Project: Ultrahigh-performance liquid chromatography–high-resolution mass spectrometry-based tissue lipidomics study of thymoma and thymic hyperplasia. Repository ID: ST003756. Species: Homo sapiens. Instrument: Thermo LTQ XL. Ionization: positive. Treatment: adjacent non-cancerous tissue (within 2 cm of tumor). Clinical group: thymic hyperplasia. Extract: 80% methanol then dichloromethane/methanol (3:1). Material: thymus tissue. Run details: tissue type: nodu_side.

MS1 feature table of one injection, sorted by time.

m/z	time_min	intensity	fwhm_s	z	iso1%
174.160	0.30	8.8e4	18	-	-
452.384	0.35	1.1e4	24	-	-
358.368	0.42	4.2e4	21	1	15
422.303	0.42	4.1e4	7	1	18
356.352	0.42	1.3e4	11	-	-
412.378	0.42	1.3e4	14	-	-
767.687	0.44	3.7e4	3	1	45
382.332	0.44	2.1e4	13	-	-
675.676	0.44	1.8e4	4	1	48
199.951	0.46	1.2e4	9	-	-
168.596	0.47	5.4e4	5	-	-
106.086	0.47	2.5e4	6	-	-
511.326	0.47	1.6e4	5	-	-
336.175	0.49	9.2e4	5	1	30
336.192	0.49	8.0e4	11	-	-
476.305	0.49	6.0e4	6	-	-
350.162	0.49	4.3e4	7	-	-
520.331	0.49	2.9e4	6	-	-
564.356	0.49	2.5e4	6	-	-
229.155	0.49	2.2e4	7	-	-
338.333	0.49	1.8e4	7	-	-
218.139	0.49	1.8e4	5	-	-
130.097	0.49	1.3e4	5	-	-
489.313	0.49	1.3e4	6	-	-
696.436	0.49	1.3e4	5	-	-
652.410	0.49	1.2e4	4	-	-
182.081	0.50	1.0e5	8	-	-
432.279	0.50	8.6e4	5	-	-
140.903	0.50	7.1e4	5	-	-
196.865	0.50	7.0e4	4	-	-
128.107	0.50	6.9e4	4	-	-
148.004	0.50	6.5e4	5	-	-
481.260	0.50	5.9e4	6	1	25
105.103	0.50	4.9e4	4	-	-
352.178	0.50	4.3e4	7	-	-
146.117	0.50	4.0e4	6	-	-
198.862	0.50	4.0e4	4	-	-
453.261	0.50	3.4e4	4	-	-
208.891	0.50	3.4e4	4	-	-
525.285	0.50	3.3e4	4	-	-
339.189	0.50	2.9e4	7	-	-
243.184	0.50	2.7e4	5	-	-
191.040	0.50	2.6e4	8	-	-
409.189	0.50	2.6e4	5	-	-
468.231	0.50	1.7e4	7	-	-
160.133	0.50	1.5e4	5	-	-
338.329	0.50	1.5e4	14	-	-
613.338	0.50	1.4e4	4	-	-
569.312	0.50	1.4e4	4	-	-
621.391	0.50	1.2e4	5	-	-
437.234	0.52	1.1e5	5	-	-
139.050	0.52	9.7e4	5	-	-
206.894	0.52	8.2e4	4	-	-
184.094	0.52	8.0e4	4	-	-
218.920	0.52	6.6e4	4	-	-
247.202	0.52	5.9e4	4	-	-
203.150	0.52	5.4e4	4	-	-
284.910	0.52	4.4e4	4	-	-
221.186	0.52	4.3e4	4	-	-
468.224	0.52	3.4e4	7	1	44
162.149	0.52	3.4e4	7	-	-
112.112	0.52	2.7e4	5	-	-
274.882	0.52	2.5e4	4	-	-
195.123	0.52	2.2e4	7	-	-
548.108	0.52	2.1e4	12	-	-
169.058	0.52	1.5e4	6	-	-
339.178	0.52	1.3e4	5	-	-
212.839	0.52	1.3e4	4	-	-
120.102	0.52	1.1e4	5	-	-
258.110	0.53	7.1e4	11	-	-
123.971	0.53	6.4e4	5	-	-
497.234	0.53	6.2e4	6	1	21
169.986	0.53	5.6e4	5	-	-
256.176	0.53	5.1e4	8	-	-
194.115	0.53	4.8e4	4	-	-
182.058	0.53	4.4e4	4	-	-
150.933	0.53	4.0e4	4	-	-
143.048	0.53	3.2e4	5	-	-
306.263	0.53	2.8e4	6	-	-
284.220	0.53	2.8e4	4	-	-
310.913	0.53	2.8e4	4	-	-
280.092	0.53	2.8e4	5	-	-
541.260	0.53	2.8e4	5	-	-
173.078	0.53	2.4e4	3	-	-
181.010	0.53	2.2e4	4	-	-
224.865	0.53	2.2e4	6	-	-
154.881	0.53	2.0e4	4	-	-
266.124	0.53	1.9e4	12	-	-
239.149	0.53	1.7e4	9	-	-
154.072	0.53	1.6e4	6	-	-
269.088	0.53	1.5e4	6	-	-
585.285	0.53	1.5e4	6	-	-
234.893	0.53	1.5e4	5	-	-
384.336	0.53	1.3e4	6	-	-
174.938	0.55	9.3e4	6	-	-
277.105	0.55	9.2e4	5	-	-
242.926	0.55	9.2e4	5	-	-
336.195	0.55	8.7e4	9	1	19
232.897	0.55	7.9e4	5	-	-
105.042	0.55	7.4e4	5	-	-
336.177	0.55	7.2e4	6	-	-
135.003	0.55	6.6e4	7	-	-
198.084	0.55	6.0e4	7	-	-
172.133	0.55	5.5e4	6	-	-
112.895	0.55	5.4e4	6	-	-
176.066	0.55	4.9e4	4	-	-
294.939	0.55	4.7e4	5	-	-
336.199	0.55	4.6e4	6	-	-
199.958	0.55	4.3e4	6	-	-
235.181	0.55	3.3e4	7	-	-
312.251	0.55	3.0e4	4	-	-
130.159	0.55	2.7e4	11	-	-
291.071	0.55	2.6e4	5	-	-
338.174	0.55	2.4e4	4	-	-
352.896	0.55	2.4e4	4	-	-
186.149	0.55	2.0e4	5	-	-
130.086	0.55	1.8e4	16	-	-
247.092	0.55	1.6e4	11	-	-
214.180	0.55	1.6e4	6	-	-
362.925	0.55	1.5e4	4	-	-
200.164	0.55	1.5e4	4	-	-
195.032	0.55	1.2e4	6	-	-
106.049	0.56	3.6e4	6	-	-
164.909	0.56	2.8e4	4	-	-
453.149	0.56	2.6e4	8	-	-
222.868	0.56	1.9e4	6	-	-
120.065	0.58	6.1e4	10	-	-
205.097	0.58	4.4e4	10	-	-
228.196	0.58	4.4e4	7	-	-
122.924	0.58	3.4e4	5	-	-
334.295	0.58	3.0e4	9	-	-
260.259	0.58	2.0e4	6	-	-
694.326	0.58	1.5e4	5	-	-
158.165	0.58	1.3e4	4	-	-
308.159	0.58	1.1e4	8	-	-
722.366	0.59	8.8e4	6	-	-
356.256	0.59	7.3e4	6	-	-
547.104	0.59	6.7e4	12	-	-
264.127	0.59	6.4e4	8	-	-
432.224	0.59	5.4e4	6	1	30
751.402	0.59	5.0e4	9	-	-
823.363	0.59	2.9e4	6	1	81
216.160	0.59	2.2e4	4	-	-
495.150	0.59	1.7e4	5	-	-
188.176	0.59	1.6e4	15	-	-
530.273	0.59	1.6e4	4	-	-
274.296	0.60	1.0e5	9	-	-
274.253	0.60	9.6e4	9	1	17
274.255	0.60	9.1e4	4	-	-
682.426	0.60	7.6e4	5	1	41
274.294	0.60	7.5e4	10	-	-
198.081	0.60	6.8e4	4	-	-
406.351	0.60	5.3e4	7	-	-
706.359	0.60	5.1e4	8	1	46
405.216	0.60	4.1e4	8	-	-
770.458	0.60	4.0e4	5	-	-
818.408	0.60	3.7e4	5	-	-
274.340	0.60	3.4e4	4	-	-
274.206	0.60	3.1e4	7	-	-
754.497	0.60	2.9e4	4	-	-
432.218	0.60	2.8e4	5	-	-
175.181	0.60	2.4e4	9	-	-
432.281	0.60	2.3e4	6	-	-
505.180	0.60	2.3e4	4	-	-
133.061	0.60	2.1e4	7	-	-
318.328	0.60	2.0e4	4	-	-
318.273	0.60	2.0e4	4	-	-
546.303	0.60	1.8e4	7	-	-
313.212	0.60	1.6e4	12	-	-
318.325	0.60	1.5e4	7	-	-
135.079	0.60	1.4e4	4	-	-
283.742	0.62	7.9e4	19	-	-
754.484	0.62	6.3e4	6	1	42
438.203	0.62	3.3e4	8	-	-
400.281	0.62	2.8e4	6	-	-
682.438	0.62	2.5e4	5	-	-
199.950	0.62	2.1e4	5	-	-
847.460	0.62	1.9e4	6	-	-
241.582	0.62	1.7e4	18	-	-
391.289	0.62	1.2e4	13	-	-
198.002	0.62	1.2e4	10	-	-
275.284	0.63	1.1e5	8	-	-
275.271	0.63	9.1e4	7	-	-
846.440	0.63	8.1e4	7	1	61
230.175	0.63	4.8e4	9	-	-
444.095	0.63	4.3e4	6	1	40
275.289	0.63	4.2e4	7	-	-
244.264	0.63	4.2e4	9	-	-
660.445	0.63	3.9e4	6	1	59
732.502	0.63	3.3e4	6	-	-
488.298	0.63	2.7e4	4	-	-
433.252	0.63	2.6e4	8	-	-
770.470	0.63	2.3e4	7	-	-
108.061	0.63	2.0e4	8	-	-
618.444	0.63	1.9e4	18	-	-
315.535	0.63	1.5e4	11	-	-
417.367	0.63	1.5e4	6	-	-
148.060	0.65	8.6e4	13	-	-
851.395	0.65	5.8e4	8	1	79
429.477	0.65	3.0e4	17	-	-
966.318	0.65	2.2e4	18	-	-
416.221	0.65	2.1e4	8	-	-
274.935	0.65	1.1e4	7	-	-
644.450	0.66	1.1e5	6	1	42
175.119	0.66	6.1e4	24	-	-
435.224	0.66	4.6e4	7	-	-
199.955	0.66	4.4e4	11	-	-
600.425	0.66	3.7e4	4	1	52
483.248	0.66	2.8e4	7	-	-
327.227	0.66	2.8e4	6	-	-
273.494	0.66	2.8e4	17	-	-
799.810	0.66	2.5e4	17	-	-
318.278	0.66	2.4e4	7	-	-
555.525	0.66	2.1e4	7	-	-
275.258	0.66	2.0e4	7	-	-
247.087	0.66	1.9e4	11	-	-
592.403	0.66	1.8e4	5	-	-
135.080	0.66	1.2e4	5	-	-
329.229	0.68	8.0e4	5	-	-
526.289	0.68	3.2e4	14	-	-
670.534	0.68	3.0e4	5	-	-
419.251	0.68	2.7e4	6	-	-
437.202	0.68	2.6e4	8	-	-
636.429	0.68	2.2e4	6	-	-
325.212	0.68	1.8e4	11	-	-
715.401	0.68	1.3e4	4	-	-
314.269	0.68	1.2e4	4	-	-
345.203	0.69	8.6e4	5	-	-
782.524	0.69	1.9e4	5	-	-
294.206	0.69	1.8e4	4	-	-
738.498	0.69	1.8e4	5	-	-
504.352	0.69	1.4e4	5	-	-
385.269	0.71	9.6e4	7	-	-
263.222	0.71	9.3e4	5	-	-
256.264	0.71	6.6e4	6	-	-
307.248	0.71	5.3e4	5	-	-
301.178	0.71	5.2e4	5	-	-
285.204	0.71	3.7e4	5	-	-
694.471	0.71	3.6e4	6	-	-
294.243	0.71	3.3e4	7	-	-
455.173	0.71	2.4e4	5	-	-
450.203	0.71	2.3e4	6	-	-
548.377	0.71	1.5e4	5	-	-
650.457	0.71	1.3e4	8	-	-
631.163	0.71	1.3e4	7	-	-
680.455	0.71	1.2e4	4	-	-
562.392	0.72	4.2e4	5	-	-
341.243	0.72	3.9e4	7	-	-
840.565	0.72	2.7e4	5	-	-
142.027	0.72	2.2e4	5	-	-
641.364	0.72	1.7e4	4	-	-
647.157	0.72	1.5e4	6	-	-
806.563	0.72	1.4e4	5	-	-
524.360	0.74	6.1e4	5	2	52
314.342	0.74	3.8e4	6	-	-
650.445	0.74	3.7e4	7	-	-
606.419	0.74	3.5e4	6	1	59
796.539	0.74	3.5e4	7	1	43
875.526	0.74	3.3e4	4	-	-
614.179	0.74	2.4e4	6	-	-
493.311	0.74	2.0e4	4	-	-
397.200	0.74	2.0e4	6	-	-
679.225	0.74	1.8e4	8	-	-
632.169	0.74	1.7e4	10	-	-
685.391	0.74	1.7e4	4	-	-
590.400	0.74	1.6e4	14	-	-
297.290	0.74	1.5e4	5	-	-
729.416	0.74	1.4e4	5	-	-
270.244	0.74	1.2e4	8	-	-
502.347	0.75	1.1e5	5	2	41
664.462	0.75	1.0e5	6	1	36
942.633	0.75	1.0e5	6	1	58
332.331	0.75	1.0e5	6	1	17
708.488	0.75	9.6e4	5	1	28
334.214	0.75	8.1e4	6	-	-
831.484	0.75	8.0e4	5	1	47
875.509	0.75	7.4e4	4	1	31
509.286	0.75	6.5e4	6	1	16
336.230	0.75	6.5e4	9	-	-
465.260	0.75	6.1e4	5	1	28
258.280	0.75	5.8e4	5	-	-
752.513	0.75	5.7e4	6	1	35
301.141	0.75	5.6e4	5	-	-
986.660	0.75	5.3e4	6	1	46
449.286	0.75	4.8e4	4	-	-
553.312	0.75	4.3e4	4	-	-
919.536	0.75	4.0e4	5	1	36
546.373	0.75	3.9e4	7	2	49
568.386	0.75	3.3e4	8	2	46
518.367	0.75	3.3e4	5	-	-
597.338	0.75	2.8e4	4	-	-
1030.687	0.75	2.6e4	6	1	69
963.563	0.75	2.5e4	7	-	-
762.540	0.75	2.0e4	4	-	-
858.099	0.75	1.9e4	6	-	-
474.340	0.75	1.8e4	6	-	-
706.206	0.75	1.8e4	12	-	-
718.512	0.75	1.7e4	9	2	94
607.094	0.75	1.5e4	4	3	135
692.154	0.75	1.3e4	4	-	-
787.459	0.77	1.1e5	6	1	46
318.241	0.77	1.1e5	6	-	-
316.321	0.77	1.0e5	5	1	16
320.256	0.77	1.0e5	10	1	12
317.115	0.77	8.5e4	4	-	-
421.234	0.77	7.8e4	6	-	-
619.162	0.77	6.7e4	14	-	-
405.260	0.77	4.6e4	5	-	-
205.086	0.77	3.3e4	4	-	-
787.472	0.77	3.2e4	8	-	-
646.148	0.77	2.4e4	11	-	-
740.525	0.77	2.2e4	6	2	75
784.549	0.77	1.9e4	5	-	-
638.328	0.77	1.8e4	4	-	-
328.357	0.77	1.5e4	4	-	-
383.279	0.77	1.5e4	4	-	-
656.129	0.77	1.4e4	7	-	-
771.485	0.77	1.3e4	4	-	-
324.217	0.77	1.2e4	4	-	-
626.777	0.77	1.2e4	5	-	-
341.316	0.78	1.1e5	5	1	12
368.425	0.78	1.0e5	5	1	16
664.160	0.78	6.2e4	13	1	40
354.336	0.78	5.1e4	6	-	-
472.363	0.78	2.1e4	12	-	-
636.167	0.78	1.9e4	8	-	-
652.470	0.78	1.8e4	6	-	-
601.438	0.78	1.7e4	9	-	-
733.515	0.78	1.6e4	12	-	-
330.228	0.78	1.6e4	4	-	-
568.075	0.78	1.5e4	9	-	-
506.253	0.78	1.5e4	4	-	-
727.457	0.78	1.4e4	4	-	-
370.331	0.78	1.4e4	9	-	-
864.603	0.78	1.3e4	4	-	-
634.428	0.78	1.3e4	5	-	-
646.122	0.78	1.3e4	6	-	-
384.311	0.80	6.8e4	4	-	-
403.232	0.80	4.9e4	5	-	-
377.209	0.80	4.4e4	5	-	-
428.336	0.80	4.2e4	6	-	-
747.531	0.80	3.4e4	6	2	48
172.115	0.80	3.4e4	7	-	-
494.323	0.80	3.1e4	6	-	-
681.496	0.80	2.5e4	8	2	81
308.294	0.80	2.1e4	7	-	-
321.149	0.80	1.9e4	4	-	-
404.354	0.80	1.9e4	7	-	-
835.584	0.80	1.8e4	7	-	-
667.480	0.80	1.8e4	4	-	-
232.173	0.80	1.6e4	5	-	-
639.407	0.80	1.5e4	5	-	-
439.315	0.80	1.5e4	8	-	-
623.453	0.80	1.3e4	4	-	-
654.131	0.80	1.3e4	8	-	-
441.188	0.80	1.3e4	4	-	-
418.389	0.81	8.5e4	6	1	17
567.328	0.81	6.6e4	5	1	25
352.306	0.81	5.6e4	8	-	-
329.209	0.81	4.2e4	5	-	-
530.286	0.81	4.0e4	6	-	-
313.235	0.81	3.5e4	6	-	-
674.484	0.81	2.4e4	5	-	-
780.544	0.81	2.3e4	6	-	-
284.295	0.81	2.3e4	5	-	-
562.318	0.81	2.3e4	6	-	-
337.143	0.81	2.2e4	4	-	-
423.306	0.81	2.0e4	22	-	-
601.760	0.81	1.7e4	7	-	-
871.613	0.81	1.7e4	6	2	76
620.165	0.81	1.7e4	15	-	-
696.499	0.81	1.6e4	9	2	88
630.458	0.81	1.6e4	9	-	-
595.379	0.81	1.6e4	4	-	-
788.475	0.81	1.6e4	6	-	-
582.416	0.81	1.5e4	6	3	80
893.625	0.81	1.5e4	4	-	-
587.423	0.81	1.5e4	7	-	-
424.341	0.81	1.3e4	4	-	-
791.557	0.81	1.3e4	6	2	92
916.140	0.81	1.3e4	6	-	-
718.521	0.81	1.2e4	9	-	-
645.464	0.81	1.2e4	14	-	-
637.967	0.81	1.2e4	8	-	-
544.339	0.83	1.1e5	6	1	19
342.373	0.83	8.1e4	5	1	21
736.518	0.83	2.9e4	6	1	47
436.187	0.83	2.8e4	4	-	-
659.480	0.83	2.8e4	6	2	59
420.214	0.83	2.5e4	6	-	-
324.290	0.83	2.5e4	9	-	-
703.506	0.83	2.3e4	6	2	85
820.578	0.83	2.2e4	8	2	62
621.109	0.83	2.1e4	4	-	-
726.021	0.83	2.0e4	10	-	-
608.446	0.83	1.9e4	8	-	-
611.766	0.83	1.7e4	6	3	89
551.355	0.83	1.7e4	5	-	-
824.570	0.83	1.6e4	5	-	-
631.450	0.83	1.6e4	5	-	-
